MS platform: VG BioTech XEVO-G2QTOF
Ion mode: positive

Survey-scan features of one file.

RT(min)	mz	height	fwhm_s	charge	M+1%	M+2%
11.01	174.130	7.1e2	4	-	-	-
11.01	394.353	6.5e2	1	-	-	-
11.01	409.369	6.0e2	1	-	-	-
11.01	195.125	3.3e2	2	-	-	-
11.01	275.257	3.9e2	1	-	-	-
11.01	467.422	3.7e2	1	-	-	-
11.01	336.313	3.5e2	1	-	-	-
11.01	391.285	5.2e2	3	-	-	-
11.01	527.432	4.8e2	4	-	-	-
11.01	371.099	3.7e2	1	-	-	-
11.01	385.294	3.3e2	1	-	-	-
11.01	166.136	3.9e2	1	-	-	-
11.02	571.466	5.2e2	1	-	-	-
11.02	103.957	4.4e2	2	-	-	-
11.02	89.060	3.7e2	2	-	-	-
11.02	259.208	3.2e2	0	-	-	-
11.02	133.081	4.7e2	1	-	-	-
11.02	252.218	4.2e2	2	-	-	-
11.02	130.160	4.9e2	1	-	-	-
11.02	615.491	4.3e2	2	-	-	-
11.02	174.128	6.1e2	2	-	-	-
11.02	658.509	5.5e2	4	-	-	-
11.02	150.027	3.4e2	2	-	-	-
11.03	378.352	4.8e2	1	-	-	-
11.03	283.262	3.5e2	2	-	-	-
11.03	424.373	3.5e2	1	-	-	-
11.03	423.386	3.7e2	1	-	-	-
11.03	354.289	5.5e2	2	-	-	-
11.03	103.132	4.2e2	1	-	-	-
11.03	228.233	4.2e2	2	-	-	-
11.03	191.182	3.5e2	2	-	-	-
11.03	125.059	3.2e2	2	-	-	-
11.03	382.318	6.7e2	2	-	-	-
11.03	661.419	5.4e2	1	-	-	-
11.03	182.127	5.4e2	2	-	-	-
11.03	157.136	5.0e2	2	-	-	-
11.03	642.519	4.0e2	3	-	-	-
11.04	190.959	7.2e2	7	-	-	-
11.04	352.319	6.5e2	3	-	-	-
11.04	339.346	4.4e2	1	-	-	-
11.04	382.249	4.4e2	1	-	-	-
11.04	702.534	3.9e2	1	-	-	-
11.04	186.151	3.8e2	1	-	-	-
11.04	279.163	3.6e2	1	-	-	-
11.04	407.257	5.6e2	1	-	-	-
11.04	435.289	5.6e2	2	-	-	-
11.04	617.412	5.3e2	1	-	-	-
11.05	316.203	3.3e2	2	-	-	-
11.05	315.196	7.5e2	1	-	-	-
11.05	615.483	3.7e2	1	-	-	-
11.05	237.172	3.4e2	1	-	-	-
11.05	163.113	6.6e2	2	-	-	-
11.05	661.409	5.5e2	1	1	56	-
11.05	167.108	5.2e2	1	-	-	-
11.05	597.388	3.7e2	1	-	-	-
11.05	631.404	3.2e2	2	-	-	-
11.05	633.418	4.0e2	2	-	-	-
11.05	189.127	3.4e2	1	-	-	-
11.05	397.240	3.2e2	1	-	-	-
11.05	408.368	7.5e2	1	-	-	-
11.05	179.064	4.0e2	1	-	-	-
11.05	601.419	3.9e2	1	-	-	-
11.05	553.430	3.1e2	1	-	-	-
11.05	133.083	3.1e2	2	-	-	-
11.06	617.420	7.3e2	2	1	41	-
11.06	316.198	3.3e2	1	-	-	-
11.06	468.391	3.2e2	0	-	-	-
11.06	587.413	3.3e2	2	-	-	-
11.06	662.423	3.1e2	2	1	58	-
11.06	289.180	3.1e2	3	-	-	-
11.06	422.358	5.2e2	1	1	42	-
11.06	315.200	4.9e2	1	-	-	-
11.06	339.344	3.8e2	1	-	-	-
11.06	615.492	3.1e2	1	-	-	-
11.06	483.409	6.6e2	3	-	-	-
11.06	142.098	4.2e2	3	-	-	-
11.06	88.077	3.8e2	2	-	-	-
11.06	391.292	3.2e2	1	-	-	-
11.06	251.189	5.3e2	1	-	-	-
11.07	496.428	4.7e2	1	-	-	-
11.07	139.124	7.5e2	5	-	-	-
11.07	555.468	5.7e2	2	-	-	-
11.07	655.273	4.1e2	1	-	-	-
11.07	133.088	3.2e2	1	-	-	-
11.07	394.353	5.6e2	2	-	-	-
11.07	352.323	5.0e2	2	-	-	-
11.07	158.098	3.7e2	1	-	-	-
11.07	598.498	4.6e2	2	-	-	-
11.08	315.191	3.6e2	1	-	-	-
11.08	423.393	5.6e2	1	-	-	-
11.08	658.510	4.8e2	2	-	-	-
11.08	252.217	4.1e2	1	-	-	-
11.08	339.347	3.2e2	3	-	-	-
11.08	179.061	3.1e2	1	-	-	-
11.08	702.535	4.1e2	1	1	29	-
11.09	142.098	3.7e2	5	-	-	-
11.09	259.169	3.2e2	1	-	-	-
11.09	188.959	6.9e2	1	-	-	-
11.09	452.395	6.3e2	1	-	-	-
11.09	378.328	6.0e2	1	-	-	-
11.09	354.286	4.1e2	2	-	-	-
11.09	111.023	3.6e2	2	-	-	-
11.09	406.299	7.1e2	2	-	-	-
11.09	85.077	4.2e2	1	-	-	-
11.10	361.238	7.5e2	1	-	-	-
11.10	600.411	3.2e2	1	-	-	-
11.10	111.021	3.6e2	2	-	-	-
11.10	179.068	3.1e2	1	-	-	-
11.10	616.416	4.1e2	1	-	-	-
11.10	422.349	4.0e2	2	-	-	-
11.11	391.286	4.1e2	1	-	-	-
11.11	555.463	3.8e2	1	1	14	-
11.11	183.148	3.8e2	1	-	-	-
11.11	190.958	6.0e2	3	-	-	-
11.11	642.517	3.2e2	1	-	-	-
11.11	598.488	5.9e2	2	1	42	-
11.11	382.319	6.7e2	1	-	-	-
11.11	571.456	5.2e2	1	-	-	-
11.11	195.126	3.8e2	1	-	-	-
11.11	408.369	3.1e2	1	-	-	-
11.12	102.095	3.9e2	2	-	-	-
11.12	85.077	3.4e2	1	-	-	-
11.12	149.932	5.8e2	5	-	-	-
11.12	252.218	3.6e2	2	-	-	-
11.12	496.422	3.3e2	2	-	-	-
11.13	465.382	6.7e2	1	-	-	-
11.13	511.445	6.1e2	2	-	-	-
11.13	599.401	4.3e2	2	-	-	-
11.13	378.331	4.1e2	3	-	-	-
11.13	511.434	6.1e2	1	-	-	-
11.13	103.957	4.5e2	4	-	-	-
11.13	408.372	3.9e2	0	-	-	-
11.13	527.442	3.7e2	1	-	-	-
11.13	183.150	3.3e2	1	-	-	-
11.13	443.334	3.6e2	1	-	-	-
11.13	328.264	3.8e2	1	-	-	-
11.14	188.959	5.9e2	4	-	-	-
11.14	333.299	5.2e2	2	-	-	-
11.14	174.129	5.4e2	5	-	-	-
11.14	130.159	6.4e2	1	-	-	-
11.14	328.268	4.4e2	1	-	-	-
11.14	452.398	3.6e2	2	-	-	-
11.15	195.125	3.1e2	1	-	-	-
11.15	423.393	4.5e2	1	-	-	-
11.15	408.366	4.2e2	1	-	-	-
11.15	182.189	3.4e2	1	-	-	-
11.15	200.203	3.5e2	1	-	-	-
11.16	315.255	3.8e2	1	-	-	-
11.16	339.345	5.3e2	3	-	-	-
11.16	88.076	3.3e2	1	-	-	-
11.17	382.318	5.8e2	2	-	-	-
11.17	598.492	3.5e2	1	-	-	-
11.17	354.281	3.4e2	1	-	-	-
11.17	151.098	4.5e2	1	-	-	-
11.17	554.460	4.1e2	2	-	-	-
11.17	251.190	5.6e2	1	-	-	-
11.17	252.219	3.6e2	2	-	-	-
11.18	599.403	6.6e2	1	-	-	-
11.18	482.404	5.4e2	1	1	24	-
11.18	599.410	5.6e2	1	-	-	-
11.18	103.132	5.6e2	2	-	-	-
11.18	381.243	5.3e2	2	-	-	-
11.18	157.135	3.1e2	2	-	-	-
11.18	124.088	3.1e2	1	-	-	-
11.18	526.435	4.5e2	2	-	-	-
11.18	113.106	3.8e2	1	-	-	-
11.18	669.261	4.3e2	1	-	-	-
11.18	665.270	3.6e2	1	-	-	-
11.19	139.127	4.4e2	1	-	-	-
11.19	653.265	4.2e2	1	1	42	-
11.19	1240.525	7.2e2	2	-	-	-
11.19	637.265	3.4e2	1	-	-	-
11.19	554.470	3.8e2	1	-	-	-
11.19	438.384	3.8e2	1	-	-	-
11.20	102.092	5.4e2	3	-	-	-
11.20	482.409	4.4e2	1	-	-	-
11.20	151.097	3.1e2	1	-	-	-
11.20	139.124	5.6e2	6	-	-	-
11.20	252.219	3.2e2	2	-	-	-
11.20	188.959	5.3e2	4	-	-	-
11.20	377.324	4.9e2	2	-	-	-
11.21	88.076	3.4e2	1	-	-	-
11.21	391.283	3.1e2	1	-	-	-
11.21	273.168	4.3e2	2	-	-	-
11.21	482.401	3.5e2	1	-	-	-
11.22	207.161	7.3e2	2	-	-	-
11.22	382.315	6.1e2	2	-	-	-
11.22	536.169	3.6e2	1	-	-	-
11.22	271.280	4.4e2	1	-	-	-
11.22	99.091	3.4e2	3	-	-	-
11.23	109.103	3.3e2	1	-	-	-
11.23	265.257	6.2e2	1	-	-	-
11.24	155.106	3.9e2	1	-	-	-
11.24	182.189	4.6e2	2	-	-	-
11.24	265.254	4.2e2	1	-	-	-
11.24	536.167	4.1e2	2	1	38	-
11.24	103.132	5.7e2	1	-	-	-
11.26	139.123	5.8e2	3	-	-	-
11.26	207.159	7.1e2	3	-	-	-
11.27	171.150	7.1e2	2	1	18	-
11.27	99.092	3.6e2	1	-	-	-
11.27	536.164	3.2e2	1	-	-	-
11.27	273.167	3.9e2	2	-	-	-
11.27	149.932	6.8e2	5	-	-	-
11.27	391.286	3.2e2	4	-	-	-
11.28	229.143	3.8e2	2	-	-	-
11.28	149.024	3.8e2	2	-	-	-
11.29	382.317	6.7e2	1	-	-	-
11.29	187.126	3.3e2	1	-	-	-
11.29	570.460	3.4e2	1	-	-	-
11.29	85.077	4.4e2	3	-	-	-
11.30	252.219	4.7e2	1	-	-	-
11.30	99.092	3.2e2	2	-	-	-
11.30	114.092	3.1e2	2	-	-	-
11.30	113.108	4.1e2	1	-	-	-
11.31	622.283	4.0e2	1	-	-	-
11.31	271.274	5.3e2	1	-	-	-
11.32	187.129	4.0e2	1	-	-	-
11.32	352.319	3.3e2	1	-	-	-
11.32	229.144	4.2e2	1	-	-	-
11.32	270.282	3.4e2	2	-	-	-
11.32	622.281	3.8e2	0	-	-	-
11.33	251.187	7.5e2	9	-	-	-
11.33	466.410	4.2e2	3	-	-	-
11.33	139.125	5.0e2	1	-	-	-
11.33	188.958	6.1e2	6	-	-	-
11.33	252.212	3.4e2	1	-	-	-
11.33	151.098	3.4e2	1	-	-	-
11.34	229.141	5.4e2	5	1	22	-
11.34	252.219	4.1e2	1	-	-	-
11.34	99.092	3.4e2	2	-	-	-
11.35	273.168	7.1e2	3	-	-	-
11.35	599.412	4.9e2	1	-	-	-
11.35	600.406	3.3e2	1	-	-	-
11.35	251.183	5.0e2	1	-	-	-
11.35	181.124	3.1e2	1	-	-	-
11.35	229.146	3.8e2	1	-	-	-
11.36	200.202	3.3e2	1	-	-	-
11.36	273.164	4.8e2	1	-	-	-
11.36	103.957	3.2e2	1	-	-	-
11.37	171.150	6.0e2	5	-	-	-
11.37	182.190	5.8e2	4	-	-	-
11.37	279.094	7.5e2	4	-	-	-
11.37	510.439	4.3e2	2	-	-	-
11.37	149.931	6.2e2	7	-	-	-
11.37	149.023	3.7e2	2	-	-	-
11.38	466.416	3.8e2	3	-	-	-
11.38	621.263	3.3e2	2	-	-	-
11.38	190.958	5.8e2	6	-	-	-
11.39	139.123	4.8e2	4	-	-	-
11.39	407.333	3.2e2	1	-	-	-
11.39	436.404	4.4e2	1	-	-	-
11.39	252.216	4.2e2	2	-	-	-
11.39	554.464	3.1e2	3	-	-	-
11.40	452.393	4.0e2	3	-	-	-
11.40	484.409	6.4e2	1	-	-	-
11.41	382.320	5.5e2	3	-	-	-
11.41	130.160	5.4e2	1	-	-	-
11.41	113.109	3.2e2	1	-	-	-
11.41	554.455	3.5e2	1	-	-	-
11.41	190.957	4.4e2	4	-	-	-
11.41	570.456	3.2e2	1	-	-	-
11.41	423.309	3.2e2	1	-	-	-
11.41	430.407	3.1e2	3	-	-	-
11.42	422.382	3.5e2	1	-	-	-
11.42	466.416	3.3e2	0	1	34	-
11.42	621.273	3.6e2	1	-	-	-
11.42	182.191	3.9e2	6	-	-	-
11.42	484.413	3.3e2	2	-	-	-
11.42	188.955	3.1e2	2	-	-	-
11.45	279.097	5.6e2	2	1	31	-
11.45	149.022	3.3e2	2	-	-	-
11.45	207.162	5.7e2	3	-	-	-
11.45	114.092	3.8e2	1	-	-	-
11.45	599.418	3.7e2	3	1	46	-
11.45	99.093	3.5e2	3	-	-	-
11.45	599.406	3.2e2	3	-	-	-
11.46	615.403	3.5e2	1	-	-	-
11.46	207.158	6.8e2	1	-	-	-
11.46	171.150	6.6e2	4	-	-	-
11.46	466.412	4.2e2	3	-	-	-
11.47	382.316	6.3e2	3	-	-	-
11.48	406.330	3.2e2	2	-	-	-
11.48	252.217	4.3e2	4	-	-	-
11.48	382.322	4.2e2	1	1	31	-
11.49	188.958	4.9e2	8	-	-	-
11.49	88.076	4.8e2	1	-	-	-
11.49	149.025	3.5e2	1	-	-	-
11.49	103.132	4.5e2	4	-	-	-
11.49	130.157	3.4e2	1	-	-	-
11.50	149.932	5.0e2	3	-	-	-
11.51	610.310	3.7e2	1	-	-	-
11.51	610.285	6.3e2	1	-	-	-
11.51	638.278	5.9e2	0	-	-	-
11.51	621.273	5.2e2	3	-	-	-
11.52	656.266	6.2e2	1	-	-	-
11.52	671.268	4.6e2	1	1	46	-
11.52	1216.588	6.8e2	1	-	-	-
11.52	623.286	7.3e2	2	1	31	-
11.52	1251.526	3.4e2	1	1	75	-
11.53	629.277	5.6e2	3	-	-	-
11.53	646.253	3.6e2	2	-	-	-
11.54	114.092	3.3e2	1	-	-	-
11.54	113.108	3.1e2	3	-	-	-
11.54	645.234	4.7e2	1	-	-	-
11.55	207.162	4.8e2	1	-	-	-
11.55	645.260	3.6e2	1	-	-	-
11.55	651.291	6.3e2	1	-	-	-
11.55	174.124	3.8e2	1	-	-	-
11.55	279.092	6.8e2	1	-	-	-
11.55	621.266	3.1e2	2	-	-	-
11.55	651.276	4.4e2	1	1	44	-
11.56	609.254	3.5e2	1	-	-	-
11.56	99.093	3.1e2	1	-	-	-
11.58	170.098	5.4e2	1	-	-	-
11.58	252.217	4.5e2	3	-	-	-
11.58	215.128	3.6e2	2	-	-	-
11.58	251.186	6.3e2	2	-	-	-
11.58	621.276	3.3e2	1	-	-	-
11.59	158.097	3.6e2	1	-	-	-
11.59	382.319	6.2e2	2	-	-	-
11.59	245.114	4.8e2	1	-	-	-
11.60	207.160	7.2e2	5	-	-	-
11.60	139.124	5.6e2	3	-	-	-
11.61	158.099	3.3e2	2	-	-	-
11.62	170.096	4.2e2	1	-	-	-
11.62	170.099	4.3e2	1	-	-	-
11.62	252.217	4.4e2	4	-	-	-
11.62	187.127	3.2e2	1	-	-	-
11.63	382.316	4.7e2	1	-	-	-
11.63	130.160	3.9e2	6	-	-	-
11.65	130.162	3.9e2	3	-	-	-
11.65	331.206	3.1e2	1	-	-	-
11.65	146.980	6.6e2	1	-	-	-
11.65	252.220	5.0e2	1	-	-	-
11.65	284.295	4.8e2	1	-	-	-
11.66	215.125	5.2e2	1	-	-	-
11.66	130.159	3.3e2	1	-	-	-
11.66	151.097	3.1e2	1	-	-	-
11.66	284.298	4.3e2	1	-	-	-
11.66	199.183	3.2e2	1	-	-	-
11.67	188.958	6.6e2	3	-	-	-
11.67	114.092	3.1e2	1	-	-	-
11.67	261.148	3.3e2	1	-	-	-
11.67	102.093	3.9e2	1	-	-	-
11.68	414.272	4.6e2	2	1	29	-
11.68	71.086	3.1e2	1	-	-	-
11.68	88.077	4.4e2	2	-	-	-
11.69	174.128	5.6e2	6	-	-	-
11.69	171.148	4.6e2	2	-	-	-
11.69	190.958	6.1e2	6	-	-	-
11.69	130.159	3.8e2	2	-	-	-
11.69	113.107	4.3e2	1	-	-	-
11.70	170.098	6.2e2	2	-	-	-
11.70	215.129	5.0e2	3	-	-	-
11.70	158.097	3.9e2	4	-	-	-
11.71	174.132	3.3e2	1	-	-	-
11.71	171.151	5.7e2	2	-	-	-
11.71	409.274	4.0e2	3	1	38	-
11.71	129.055	5.6e2	2	-	-	-
11.72	251.184	5.7e2	1	-	-	-
11.72	215.126	4.8e2	4	-	-	-
11.72	416.369	3.5e2	1	-	-	-
11.72	382.308	3.4e2	1	-	-	-
11.72	182.191	4.2e2	2	-	-	-
11.73	372.318	4.0e2	2	-	-	-
11.73	245.115	4.8e2	2	1	19	-
11.73	252.219	4.2e2	1	-	-	-
11.74	608.299	3.9e2	1	-	-	-
11.74	130.160	4.4e2	1	-	-	-
11.74	139.123	4.2e2	2	-	-	-
11.74	413.273	4.1e2	1	-	-	-
11.75	393.292	6.9e2	1	-	-	-
11.75	392.285	5.1e2	2	-	-	-
11.75	252.217	4.1e2	1	-	-	-
11.75	606.287	5.3e2	2	-	-	-
11.75	190.959	4.8e2	4	-	-	-
11.75	88.077	4.7e2	1	-	-	-
11.75	158.099	4.4e2	1	-	-	-
11.76	170.097	5.1e2	7	-	-	-
11.76	245.117	5.0e2	2	-	-	-
11.76	174.131	3.1e2	1	-	-	-
11.77	251.186	7.2e2	4	-	-	-
11.77	382.314	4.6e2	2	-	-	-
11.77	769.490	4.2e2	2	-	-	-
11.77	585.448	4.0e2	1	-	-	-
11.77	786.472	3.5e2	1	-	-	-
11.78	764.537	3.1e2	1	1	78	-
11.78	607.290	7.1e2	2	1	46	-
11.79	215.126	5.1e2	4	-	-	-
11.79	785.465	4.9e2	2	-	-	-
11.79	190.956	4.5e2	2	-	-	-
11.79	130.156	3.4e2	1	-	-	-
11.79	139.124	4.7e2	1	-	-	-
11.79	186.149	3.3e2	0	-	-	-
11.80	174.128	4.6e2	3	-	-	-
11.80	245.118	3.8e2	1	-	-	-
11.80	88.075	4.5e2	2	-	-	-
11.81	103.132	5.0e2	2	-	-	-
11.81	190.959	4.7e2	5	-	-	-
